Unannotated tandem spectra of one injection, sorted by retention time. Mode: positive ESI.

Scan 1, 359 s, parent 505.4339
505.434 ... 100
489.411 ... 10
488.408 ... 44
487.395 ... 2
472.385 ... 2
471.381 ... 10
464.416 ... 3
463.413 ... 18
447.389 ... 5
446.386 ... 23
430.363 ... 2
429.359 ... 13
404.364 ... 2
388.341 ... 2
387.338 ... 15

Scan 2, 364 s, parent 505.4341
505.434 ... 100
489.411 ... 9
488.408 ... 44
487.395 ... 5
472.385 ... 2
471.381 ... 11
464.416 ... 3
463.413 ... 16
462.400 ... 2
447.389 ... 4
446.386 ... 23
445.373 ... 3
430.363 ... 2
429.359 ... 13
404.364 ... 2
388.341 ... 2
387.338 ... 15
386.325 ... 2

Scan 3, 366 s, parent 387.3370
387.338 ... 100
371.281 ... 1
341.046 ... 2
339.047 ... 4
329.260 ... 4
307.074 ... 3
253.221 ... 3
252.213 ... 4
237.070 ... 2
224.038 ... 7
220.010 ... 13
182.031 ... 1
179.036 ... 2
178.032 ... 32
136.025 ... 2
134.027 ... 1
123.081 ... 2

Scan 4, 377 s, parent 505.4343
505.435 ... 100
489.411 ... 9
488.408 ... 44
487.395 ... 5
471.381 ... 10
464.416 ... 2
463.413 ... 16
447.390 ... 5
446.386 ... 22
445.374 ... 2
430.363 ... 3
429.360 ... 13
387.338 ... 14
386.326 ... 2
123.081 ... 2

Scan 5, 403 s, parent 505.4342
505.435 ... 100
489.411 ... 9
488.408 ... 44
472.384 ... 2
471.381 ... 10
464.415 ... 4
463.412 ... 15
447.389 ... 4
446.386 ... 23
429.359 ... 14
388.340 ... 2
387.337 ... 14

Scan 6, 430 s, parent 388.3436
388.344 ... 61
330.299 ... 13
329.296 ... 100

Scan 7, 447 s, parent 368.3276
368.328 ... 46
309.299 ... 15
308.295 ... 100

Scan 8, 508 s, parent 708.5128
663.455 ... 17
608.395 ... 20
607.392 ... 63
552.332 ... 21
551.329 ... 100
496.270 ... 13
495.267 ... 63
439.204 ... 6

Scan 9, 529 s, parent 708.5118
664.459 ... 6
663.454 ... 17
608.395 ... 21
607.392 ... 67
552.333 ... 24
551.329 ... 100
496.271 ... 13
495.267 ... 69
439.206 ... 8

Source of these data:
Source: Pseudomonas sp. GV062
MS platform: Q Exactive
Study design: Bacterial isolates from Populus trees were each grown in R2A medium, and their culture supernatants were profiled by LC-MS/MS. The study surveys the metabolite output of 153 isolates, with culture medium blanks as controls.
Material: culture supernatant
Medium: R2A
Strain: Pseudomonas sp. GV062
Extract: methanol-water (1:1)
Method: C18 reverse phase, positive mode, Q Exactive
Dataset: Populus trees 153 microbial isolates
Accession: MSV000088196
